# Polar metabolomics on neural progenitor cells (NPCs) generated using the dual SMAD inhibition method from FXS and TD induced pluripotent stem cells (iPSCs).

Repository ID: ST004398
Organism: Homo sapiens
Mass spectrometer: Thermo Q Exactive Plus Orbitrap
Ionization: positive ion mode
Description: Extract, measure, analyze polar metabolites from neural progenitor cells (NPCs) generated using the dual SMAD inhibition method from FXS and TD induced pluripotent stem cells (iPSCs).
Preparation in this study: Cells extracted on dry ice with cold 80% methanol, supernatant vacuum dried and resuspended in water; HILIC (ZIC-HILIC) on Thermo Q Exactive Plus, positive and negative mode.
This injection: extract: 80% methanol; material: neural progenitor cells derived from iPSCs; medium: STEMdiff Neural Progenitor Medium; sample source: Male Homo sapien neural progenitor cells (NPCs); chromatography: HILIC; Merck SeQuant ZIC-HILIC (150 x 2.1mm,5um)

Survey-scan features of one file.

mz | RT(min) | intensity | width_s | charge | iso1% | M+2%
162.099 | 7.10 | 5.7e4 | 13 | - | - | -
708.511 | 7.10 | 5.0e4 | 19 | - | - | -
436.342 | 7.10 | 4.7e4 | 11 | - | - | -
137.025 | 7.10 | 4.0e4 | 24 | - | - | -
211.133 | 7.10 | 3.8e4 | 17 | - | - | -
181.008 | 7.13 | 3.0e5 | 11 | - | - | -
165.051 | 7.13 | 2.0e5 | 14 | - | - | -
362.101 | 7.13 | 1.3e5 | 24 | - | - | -
274.092 | 7.13 | 1.2e5 | 14 | - | - | -
244.079 | 7.13 | 9.6e4 | 24 | - | - | -
428.275 | 7.13 | 6.0e4 | 33 | - | - | -
365.105 | 7.13 | 5.7e4 | 27 | - | - | -
197.129 | 7.13 | 5.4e4 | 16 | - | - | -
96.056 | 7.13 | 5.4e4 | 34 | - | - | -
170.129 | 7.13 | 5.4e4 | 11 | - | - | -
106.087 | 7.13 | 5.1e4 | 43 | - | - | -
192.978 | 7.13 | 4.8e4 | 9 | - | - | -
300.202 | 7.13 | 4.5e4 | 24 | - | - | -
198.089 | 7.15 | 2.3e5 | 9 | - | - | -
314.084 | 7.15 | 1.3e5 | 13 | - | - | -
203.223 | 7.15 | 1.1e5 | 43 | - | - | -
177.051 | 7.15 | 8.1e4 | 11 | - | - | -
407.111 | 7.15 | 7.4e4 | 10 | - | - | -
384.083 | 7.15 | 6.9e4 | 11 | - | - | -
406.985 | 7.15 | 6.9e4 | 16 | - | - | -
83.086 | 7.15 | 6.8e4 | 63 | - | - | -
177.001 | 7.15 | 6.8e4 | 13 | - | - | -
396.916 | 7.15 | 6.6e4 | 10 | - | - | -
105.070 | 7.15 | 6.1e4 | 34 | - | - | -
198.983 | 7.15 | 5.8e4 | 9 | - | - | -
228.196 | 7.15 | 5.2e4 | 17 | - | - | -
126.128 | 7.15 | 3.7e4 | 13 | - | - | -
213.123 | 7.18 | 4.1e5 | 14 | 1 | 15 | -
244.129 | 7.18 | 3.4e5 | 14 | - | - | -
274.187 | 7.18 | 2.6e5 | 10 | - | - | -
243.109 | 7.18 | 1.2e5 | 13 | - | - | -
307.026 | 7.18 | 9.5e4 | 13 | - | - | -
224.112 | 7.18 | 5.0e4 | 17 | - | - | -
343.161 | 7.18 | 4.7e4 | 10 | - | - | -
101.017 | 7.20 | 3.7e5 | 14 | - | - | -
407.269 | 7.20 | 2.5e5 | 36 | - | - | -
163.075 | 7.20 | 1.5e5 | 71 | - | - | -
164.082 | 7.20 | 6.7e4 | 59 | - | - | -
167.154 | 7.20 | 6.3e4 | 21 | - | - | -
137.107 | 7.20 | 5.7e4 | 24 | - | - | -
189.113 | 7.20 | 4.2e4 | 14 | - | - | -
188.035 | 7.22 | 2.1e5 | 10 | - | - | -
247.129 | 7.22 | 6.6e4 | 21 | - | - | -
124.044 | 7.22 | 6.4e4 | 24 | - | - | -
122.097 | 7.22 | 4.8e4 | 30 | - | - | -
389.345 | 7.22 | 4.6e4 | 11 | - | - | -
172.146 | 7.22 | 4.3e4 | 14 | - | - | -
115.095 | 7.22 | 3.7e4 | 14 | - | - | -
89.060 | 7.25 | 5.7e4 | 56 | - | - | -
150.027 | 7.25 | 4.6e4 | 20 | - | - | -
339.264 | 7.27 | 1.9e5 | 36 | - | - | -
202.071 | 7.27 | 1.8e5 | 10 | - | - | -
402.094 | 7.27 | 1.5e5 | 10 | - | - | -
340.099 | 7.27 | 1.0e5 | 10 | - | - | -
315.272 | 7.27 | 8.2e4 | 64 | - | - | -
474.292 | 7.27 | 7.2e4 | 11 | - | - | -
239.128 | 7.27 | 5.7e4 | 39 | - | - | -
209.154 | 7.27 | 3.8e4 | 11 | - | - | -
291.021 | 7.30 | 3.2e5 | 11 | - | - | -
203.103 | 7.30 | 2.1e5 | 17 | - | - | -
347.017 | 7.30 | 8.0e4 | 7 | - | - | -
284.197 | 7.32 | 2.4e5 | 30 | - | - | -
98.985 | 7.32 | 1.7e5 | 13 | - | - | -
173.021 | 7.32 | 1.3e5 | 10 | - | - | -
425.170 | 7.32 | 1.2e5 | 9 | - | - | -
306.995 | 7.32 | 6.6e4 | 7 | - | - | -
140.011 | 7.32 | 6.1e4 | 7 | - | - | -
173.165 | 7.32 | 5.8e4 | 63 | - | - | -
158.118 | 7.32 | 5.6e4 | 39 | - | - | -
267.173 | 7.32 | 5.3e4 | 33 | - | - | -
245.136 | 7.32 | 5.0e4 | 11 | - | - | -
246.181 | 7.32 | 4.3e4 | 9 | - | - | -
380.112 | 7.34 | 2.9e5 | 13 | - | - | -
259.092 | 7.34 | 1.4e5 | 9 | - | - | -
292.115 | 7.34 | 1.1e5 | 10 | - | - | -
325.035 | 7.34 | 1.0e5 | 9 | - | - | -
158.165 | 7.34 | 9.1e4 | 40 | - | - | -
257.153 | 7.34 | 9.0e4 | 7 | - | - | -
279.118 | 7.34 | 8.2e4 | 14 | - | - | -
235.092 | 7.34 | 7.7e4 | 11 | - | - | -
143.045 | 7.34 | 7.4e4 | 7 | - | - | -
156.102 | 7.34 | 5.9e4 | 41 | - | - | -
285.013 | 7.34 | 5.3e4 | 7 | - | - | -
201.123 | 7.34 | 4.7e4 | 13 | - | - | -
142.134 | 7.34 | 4.3e4 | 16 | - | - | -
406.132 | 7.37 | 2.8e5 | 7 | - | - | -
300.165 | 7.37 | 2.4e5 | 9 | - | - | -
277.089 | 7.37 | 1.8e5 | 11 | - | - | -
284.164 | 7.37 | 1.2e5 | 10 | - | - | -
100.040 | 7.37 | 1.2e5 | 67 | - | - | -
212.104 | 7.37 | 9.3e4 | 24 | - | - | -
292.035 | 7.37 | 6.0e4 | 11 | - | - | -
260.124 | 7.37 | 5.2e4 | 13 | - | - | -
99.067 | 7.37 | 4.8e4 | 11 | - | - | -
140.126 | 7.37 | 4.7e4 | 17 | - | - | -
200.144 | 7.37 | 4.2e4 | 17 | - | - | -
177.113 | 7.37 | 4.0e4 | 6 | - | - | -
429.208 | 7.39 | 2.4e5 | 7 | - | - | -
168.077 | 7.39 | 2.0e5 | 10 | - | - | -
117.066 | 7.39 | 1.4e5 | 14 | - | - | -
241.032 | 7.39 | 1.2e5 | 7 | - | - | -
182.033 | 7.39 | 1.1e5 | 27 | - | - | -
295.042 | 7.39 | 6.9e4 | 6 | - | - | -
176.092 | 7.39 | 6.2e4 | 46 | - | - | -
244.118 | 7.39 | 5.9e4 | 13 | - | - | -
80.948 | 7.41 | 4.8e5 | 24 | - | - | -
384.150 | 7.41 | 3.3e5 | 10 | - | - | -
204.087 | 7.41 | 3.1e5 | 17 | - | - | -
309.042 | 7.41 | 3.1e5 | 9 | - | - | -
222.097 | 7.41 | 2.0e5 | 11 | - | - | -
186.076 | 7.41 | 1.3e5 | 21 | - | - | -
331.121 | 7.41 | 1.3e5 | 7 | - | - | -
254.069 | 7.41 | 1.1e5 | 11 | - | - | -
308.045 | 7.41 | 1.1e5 | 7 | - | - | -
366.139 | 7.41 | 1.0e5 | 17 | - | - | -
379.128 | 7.41 | 1.0e5 | 13 | - | - | -
410.095 | 7.41 | 1.0e5 | 7 | - | - | -
330.129 | 7.41 | 9.1e4 | 10 | - | - | -
289.049 | 7.41 | 7.6e4 | 17 | - | - | -
332.075 | 7.41 | 7.5e4 | 9 | - | - | -
387.019 | 7.41 | 7.5e4 | 7 | - | - | -
272.134 | 7.41 | 7.4e4 | 9 | - | - | -
472.240 | 7.41 | 7.2e4 | 9 | - | - | -
255.107 | 7.41 | 6.4e4 | 9 | - | - | -
170.118 | 7.41 | 5.6e4 | 60 | - | - | -
270.119 | 7.41 | 5.3e4 | 9 | - | - | -
332.118 | 7.44 | 4.7e5 | 9 | - | - | -
262.128 | 7.44 | 2.8e5 | 10 | - | - | -
138.055 | 7.44 | 1.7e5 | 19 | - | - | -
374.156 | 7.44 | 9.8e4 | 10 | - | - | -
198.965 | 7.44 | 8.6e4 | 19 | - | - | -
381.067 | 7.44 | 5.9e4 | 7 | - | - | -
220.064 | 7.44 | 5.5e4 | 14 | - | - | -
135.092 | 7.44 | 4.7e4 | 17 | - | - | -
303.090 | 7.46 | 3.0e5 | 10 | - | - | -
182.048 | 7.46 | 2.8e5 | 10 | - | - | -
251.039 | 7.46 | 2.3e5 | 11 | - | - | -
286.064 | 7.46 | 2.1e5 | 10 | - | - | -
382.064 | 7.46 | 1.7e5 | 11 | - | - | -
391.960 | 7.46 | 1.5e5 | 13 | - | - | -
96.922 | 7.46 | 1.3e5 | 21 | - | - | -
447.172 | 7.46 | 1.2e5 | 10 | - | - | -
408.060 | 7.46 | 1.1e5 | 9 | - | - | -
172.170 | 7.46 | 1.0e5 | 64 | - | - | -
209.083 | 7.46 | 9.1e4 | 11 | - | - | -
233.028 | 7.46 | 8.9e4 | 10 | - | - | -
192.087 | 7.46 | 8.9e4 | 13 | - | - | -
226.109 | 7.46 | 8.5e4 | 17 | - | - | -
164.930 | 7.46 | 8.4e4 | 33 | - | - | -
184.090 | 7.46 | 8.3e4 | 9 | - | - | -
330.083 | 7.46 | 7.4e4 | 11 | - | - | -
329.016 | 7.46 | 6.6e4 | 7 | - | - | -
312.987 | 7.46 | 6.3e4 | 10 | - | - | -
112.896 | 7.46 | 5.0e4 | 7 | - | - | -
267.137 | 7.49 | 3.9e5 | 13 | - | - | -
111.044 | 7.49 | 2.3e5 | 13 | - | - | -
147.065 | 7.49 | 2.2e5 | 13 | - | - | -
313.983 | 7.49 | 2.2e5 | 11 | - | - | -
83.050 | 7.49 | 1.7e5 | 14 | - | - | -
194.010 | 7.49 | 1.3e5 | 20 | - | - | -
264.108 | 7.49 | 1.1e5 | 14 | - | - | -
99.045 | 7.49 | 9.8e4 | 16 | - | - | -
269.049 | 7.49 | 6.8e4 | 9 | - | - | -
350.101 | 7.51 | 1.0e5 | 11 | - | - | -
251.070 | 7.51 | 6.6e4 | 21 | - | - | -
215.897 | 7.51 | 6.5e4 | 10 | - | - | -
336.053 | 7.53 | 2.6e5 | 10 | - | - | -
236.150 | 7.53 | 2.4e5 | 17 | - | - | -
442.060 | 7.53 | 1.3e5 | 9 | - | - | -
128.107 | 7.53 | 1.0e5 | 70 | - | - | -
707.075 | 7.53 | 1.0e5 | 7 | - | - | -
112.076 | 7.53 | 8.0e4 | 64 | - | - | -
181.037 | 7.53 | 7.3e4 | 6 | - | - | -
200.008 | 7.53 | 7.2e4 | 14 | - | - | -
289.041 | 7.53 | 6.1e4 | 6 | - | - | -
230.186 | 7.53 | 5.5e4 | 9 | - | - | -
168.102 | 7.53 | 5.1e4 | 24 | - | - | -
338.050 | 7.56 | 5.2e5 | 10 | - | - | -
340.047 | 7.56 | 4.5e5 | 10 | - | - | -
129.055 | 7.56 | 4.4e5 | 13 | - | - | -
241.129 | 7.56 | 4.0e5 | 11 | - | - | -
717.061 | 7.56 | 3.4e5 | 9 | - | - | -
446.054 | 7.56 | 3.3e5 | 10 | - | - | -
165.076 | 7.56 | 3.2e5 | 13 | - | - | -
499.057 | 7.56 | 2.7e5 | 10 | - | - | -
177.044 | 7.56 | 2.3e5 | 10 | - | - | -
342.044 | 7.56 | 2.1e5 | 9 | - | - | -
178.096 | 7.56 | 2.0e5 | 9 | - | - | -
82.945 | 7.56 | 1.9e5 | 21 | - | - | -
393.050 | 7.56 | 1.8e5 | 7 | - | - | -
391.053 | 7.56 | 1.7e5 | 7 | - | - | -
283.050 | 7.56 | 1.6e5 | 10 | - | - | -
719.057 | 7.56 | 1.6e5 | 11 | - | - | -
287.044 | 7.56 | 1.6e5 | 10 | - | - | -
198.011 | 7.56 | 1.6e5 | 20 | - | - | -
212.105 | 7.56 | 1.3e5 | 20 | - | - | -
148.060 | 7.56 | 1.0e5 | 14 | - | - | -
178.057 | 7.56 | 1.0e5 | 6 | - | - | -
503.051 | 7.56 | 1.0e5 | 9 | - | - | -
156.066 | 7.56 | 9.1e4 | 13 | - | - | -
81.034 | 7.56 | 8.1e4 | 11 | - | - | -
200.962 | 7.56 | 7.8e4 | 19 | - | - | -
200.113 | 7.56 | 7.4e4 | 10 | - | - | -
389.056 | 7.56 | 6.6e4 | 10 | - | - | -
153.102 | 7.56 | 6.3e4 | 47 | - | - | -
213.123 | 7.56 | 5.5e4 | 11 | - | - | -
122.060 | 7.56 | 4.9e4 | 10 | - | - | -
198.112 | 7.56 | 4.8e4 | 31 | - | - | -
190.035 | 7.56 | 4.5e4 | 11 | - | - | -
222.116 | 7.58 | 5.1e5 | 26 | - | - | -
709.072 | 7.58 | 3.1e5 | 11 | - | - | -
444.056 | 7.58 | 3.0e5 | 9 | - | - | -
285.047 | 7.58 | 2.5e5 | 11 | - | - | -
448.050 | 7.58 | 2.3e5 | 9 | - | - | -
501.054 | 7.58 | 2.2e5 | 9 | - | - | -
497.060 | 7.58 | 2.2e5 | 10 | - | - | -
179.040 | 7.58 | 2.1e5 | 11 | - | - | -
231.098 | 7.58 | 2.0e5 | 27 | - | - | -
223.075 | 7.58 | 1.7e5 | 11 | - | - | -
220.118 | 7.58 | 1.3e5 | 23 | - | - | -
196.007 | 7.58 | 1.3e5 | 16 | - | - | -
193.134 | 7.58 | 1.1e5 | 57 | - | - | -
450.047 | 7.58 | 9.6e4 | 7 | - | - | -
233.113 | 7.58 | 9.4e4 | 7 | - | - | -
187.060 | 7.58 | 8.5e4 | 7 | - | - | -
188.092 | 7.58 | 7.4e4 | 31 | - | - | -
158.981 | 7.58 | 7.1e4 | 16 | - | - | -
184.030 | 7.58 | 6.5e4 | 27 | - | - | -
190.050 | 7.58 | 6.3e4 | 60 | - | - | -
313.176 | 7.58 | 6.1e4 | 37 | - | - | -
176.143 | 7.58 | 6.1e4 | 53 | - | - | -
174.112 | 7.58 | 5.2e4 | 16 | - | - | -
123.081 | 7.58 | 5.1e4 | 21 | - | - | -
198.097 | 7.61 | 4.4e5 | 6 | - | - | -
97.029 | 7.61 | 4.3e5 | 7 | - | - | -
301.074 | 7.61 | 4.2e5 | 6 | - | - | -
234.097 | 7.61 | 3.7e5 | 9 | - | - | -
179.068 | 7.61 | 3.3e5 | 9 | - | - | -
180.086 | 7.61 | 2.7e5 | 7 | - | - | -
156.984 | 7.61 | 2.4e5 | 20 | - | - | -
346.124 | 7.61 | 2.1e5 | 10 | - | - | -
194.118 | 7.61 | 2.1e5 | 168 | - | - | -
223.081 | 7.61 | 2.0e5 | 9 | - | - | -
380.048 | 7.61 | 1.9e5 | 7 | - | - | -
85.029 | 7.61 | 1.7e5 | 16 | - | - | -
360.140 | 7.61 | 1.5e5 | 14 | - | - | -
192.050 | 7.61 | 1.3e5 | 19 | - | - | -
199.108 | 7.61 | 1.2e5 | 24 | - | - | -
216.027 | 7.61 | 1.1e5 | 7 | - | - | -
152.983 | 7.61 | 9.1e4 | 17 | - | - | -
179.232 | 7.61 | 8.4e4 | 6 | - | - | -
174.040 | 7.61 | 8.3e4 | 10 | - | - | -
127.039 | 7.61 | 8.2e4 | 6 | - | - | -
295.096 | 7.61 | 6.5e4 | 14 | - | - | -
141.006 | 7.61 | 5.9e4 | 26 | - | - | -
101.035 | 7.61 | 5.7e4 | 13 | - | - | -
153.091 | 7.61 | 5.0e4 | 34 | - | - | -
244.017 | 7.63 | 3.0e5 | 10 | - | - | -
250.086 | 7.63 | 2.8e5 | 24 | - | - | -
421.080 | 7.63 | 2.5e5 | 7 | - | - | -
330.102 | 7.63 | 2.4e5 | 6 | - | - | -
238.009 | 7.63 | 2.0e5 | 9 | - | - | -
314.084 | 7.63 | 1.9e5 | 7 | - | - | -
275.135 | 7.63 | 1.8e5 | 16 | - | - | -
337.160 | 7.63 | 1.7e5 | 9 | - | - | -
399.099 | 7.63 | 1.5e5 | 6 | - | - | -
230.114 | 7.63 | 1.4e5 | 11 | - | - | -
216.087 | 7.63 | 1.2e5 | 9 | - | - | -
223.056 | 7.63 | 1.2e5 | 10 | - | - | -
204.024 | 7.63 | 1.1e5 | 9 | - | - | -
124.039 | 7.63 | 9.0e4 | 39 | - | - | -
279.981 | 7.63 | 8.5e4 | 6 | - | - | -
101.060 | 7.63 | 8.3e4 | 36 | - | - | -
167.107 | 7.63 | 8.1e4 | 63 | - | - | -
299.026 | 7.63 | 7.5e4 | 7 | - | - | -
408.079 | 7.63 | 6.8e4 | 9 | - | - | -
186.160 | 7.63 | 6.7e4 | 57 | - | - | -
204.098 | 7.63 | 6.6e4 | 34 | - | - | -
201.160 | 7.63 | 5.6e4 | 16 | - | - | -
186.112 | 7.63 | 5.1e4 | 46 | - | - | -
307.026 | 7.65 | 4.6e5 | 27 | - | - | -
349.117 | 7.65 | 4.3e5 | 14 | - | - | -
148.043 | 7.65 | 2.3e5 | 11 | - | - | -
304.100 | 7.65 | 2.2e5 | 9 | - | - | -
174.088 | 7.65 | 1.9e5 | 19 | - | - | -
399.086 | 7.65 | 1.9e5 | 7 | - | - | -
414.177 | 7.65 | 1.7e5 | 4 | - | - | -
423.140 | 7.65 | 1.6e5 | 9 | - | - | -
592.300 | 7.65 | 1.4e5 | 13 | 2 | 95 | -
355.171 | 7.65 | 1.3e5 | 7 | - | - | -
323.000 | 7.65 | 1.2e5 | 10 | - | - | -
223.119 | 7.65 | 8.2e4 | 60 | - | - | -
256.048 | 7.65 | 7.9e4 | 6 | - | - | -
172.097 | 7.65 | 7.7e4 | 67 | - | - | -
352.117 | 7.65 | 6.3e4 | 7 | - | - | -
368.106 | 7.65 | 5.6e4 | 6 | - | - | -
191.103 | 7.68 | 2.6e5 | 10 | - | - | -
284.197 | 7.68 | 2.1e5 | 16 | - | - | -
274.187 | 7.68 | 1.1e5 | 11 | - | - | -
495.075 | 7.68 | 7.5e4 | 9 | - | - | -
211.097 | 7.68 | 4.4e4 | 21 | - | - | -
223.173 | 7.68 | 4.3e4 | 7 | - | - | -
263.074 | 7.70 | 5.4e5 | 13 | - | - | -
260.172 | 7.70 | 2.8e5 | 14 | - | - | -
402.094 | 7.70 | 2.8e5 | 11 | - | - | -
177.069 | 7.70 | 2.0e5 | 13 | - | - | -
215.154 | 7.70 | 1.8e5 | 7 | - | - | -
354.077 | 7.70 | 1.3e5 | 10 | - | - | -
277.062 | 7.70 | 1.0e5 | 13 | - | - | -
280.043 | 7.70 | 8.5e4 | 10 | - | - | -
142.134 | 7.70 | 6.8e4 | 14 | - | - | -
338.182 | 7.70 | 6.6e4 | 13 | - | - | -
286.140 | 7.72 | 2.9e5 | 20 | - | - | -
212.064 | 7.72 | 1.5e5 | 13 | - | - | -
407.075 | 7.72 | 1.4e5 | 9 | - | - | -
261.120 | 7.72 | 1.2e5 | 10 | - | - | -
247.129 | 7.72 | 1.0e5 | 14 | - | - | -
141.051 | 7.72 | 9.4e4 | 11 | - | - | -
544.457 | 7.72 | 6.7e4 | 6 | - | - | -
516.426 | 7.72 | 5.7e4 | 9 | - | - | -
158.118 | 7.72 | 4.2e4 | 6 | - | - | -
391.101 | 7.75 | 5.7e5 | 14 | 1 | 15 | -
203.053 | 7.75 | 4.1e5 | 14 | - | - | -
98.060 | 7.75 | 3.4e5 | 13 | - | - | -
148.097 | 7.75 | 1.6e5 | 13 | - | - | -
246.181 | 7.75 | 1.4e5 | 10 | - | - | -
390.105 | 7.75 | 1.3e5 | 10 | - | - | -
244.098 | 7.75 | 1.1e5 | 10 | - | - | -
319.099 | 7.75 | 1.1e5 | 13 | - | - | -
245.113 | 7.75 | 1.0e5 | 39 | - | - | -
341.080 | 7.75 | 7.7e4 | 7 | - | - | -
218.150 | 7.75 | 5.2e4 | 6 | - | - | -
385.003 | 7.77 | 3.9e5 | 13 | - | - | -
406.132 | 7.77 | 2.7e5 | 17 | - | - | -
261.088 | 7.77 | 2.4e5 | 13 | - | - | -
401.214 | 7.77 | 2.3e5 | 13 | - | - | -
198.043 | 7.77 | 2.3e5 | 11 | - | - | -
193.095 | 7.77 | 1.8e5 | 13 | - | - | -
328.114 | 7.77 | 1.7e5 | 10 | - | - | -
416.373 | 7.77 | 9.3e4 | 10 | - | - | -
317.182 | 7.77 | 9.2e4 | 6 | - | - | -
199.056 | 7.77 | 7.7e4 | 10 | - | - | -
230.122 | 7.77 | 7.3e4 | 9 | - | - | -
180.102 | 7.77 | 6.4e4 | 66 | - | - | -
286.238 | 7.77 | 6.3e4 | 59 | - | - | -
156.102 | 7.77 | 5.2e4 | 10 | - | - | -
181.097 | 7.77 | 4.9e4 | 37 | - | - | -
159.100 | 7.77 | 4.8e4 | 9 | - | - | -
251.124 | 7.80 | 5.2e5 | 11 | - | - | -
233.036 | 7.80 | 5.2e5 | 9 | - | - | -
219.134 | 7.80 | 4.6e5 | 10 | - | - | -
314.138 | 7.80 | 2.3e5 | 7 | - | - | -
375.198 | 7.80 | 2.2e5 | 10 | - | - | -
138.066 | 7.80 | 1.9e5 | 40 | - | - | -
351.069 | 7.80 | 1.7e5 | 9 | - | - | -
339.264 | 7.80 | 1.6e5 | 26 | - | - | -
441.156 | 7.80 | 1.6e5 | 7 | - | - | -
281.030 | 7.80 | 1.5e5 | 10 | - | - | -
180.062 | 7.80 | 1.4e5 | 9 | - | - | -
429.159 | 7.80 | 1.2e5 | 9 | - | - | -
161.092 | 7.80 | 1.1e5 | 10 | - | - | -
158.081 | 7.80 | 1.0e5 | 24 | - | - | -
144.102 | 7.80 | 9.4e4 | 63 | - | - | -
175.119 | 7.80 | 8.4e4 | 13 | - | - | -
532.439 | 7.80 | 8.3e4 | 13 | - | - | -
147.168 | 7.80 | 7.7e4 | 10 | - | - | -
143.154 | 7.80 | 7.5e4 | 57 | - | - | -
251.054 | 7.80 | 7.4e4 | 7 | - | - | -
224.038 | 7.80 | 7.2e4 | 7 | - | - | -
143.118 | 7.80 | 5.3e4 | 7 | - | - | -
241.029 | 7.82 | 2.0e5 | 6 | - | - | -
252.137 | 7.82 | 2.0e5 | 21 | - | - | -
214.067 | 7.82 | 1.9e5 | 9 | - | - | -
380.151 | 7.82 | 1.4e5 | 6 | - | - | -
143.082 | 7.82 | 1.4e5 | 69 | - | - | -
710.094 | 7.82 | 1.3e5 | 7 | - | - | -
232.043 | 7.82 | 9.0e4 | 11 | - | - | -
128.144 | 7.82 | 7.9e4 | 23 | - | - | -
165.051 | 7.84 | 2.7e5 | 23 | - | - | -
112.112 | 7.84 | 1.4e5 | 14 | - | - | -
97.992 | 7.84 | 1.2e5 | 14 | - | - | -
240.137 | 7.84 | 6.6e4 | 7 | - | - | -
688.114 | 7.87 | 3.4e5 | 11 | - | - | -
359.156 | 7.87 | 2.3e5 | 16 | - | - | -
124.041 | 7.87 | 1.7e5 | 14 | - | - | -
132.097 | 7.89 | 3.4e5 | 13 | - | - | -
233.063 | 7.89 | 3.4e5 | 13 | - | - | -
72.056 | 7.89 | 2.4e5 | 8 | - | - | -
306.030 | 7.89 | 1.9e5 | 24 | - | - | -
157.074 | 7.89 | 1.2e5 | 13 | - | - | -
132.818 | 7.91 | 4.5e5 | 10 | - | - | -
139.018 | 7.91 | 2.5e5 | 27 | - | - | -
87.079 | 7.91 | 2.1e5 | 10 | - | - | -
136.048 | 7.91 | 2.1e5 | 16 | - | - | -
381.137 | 7.91 | 1.9e5 | 18 | - | - | -
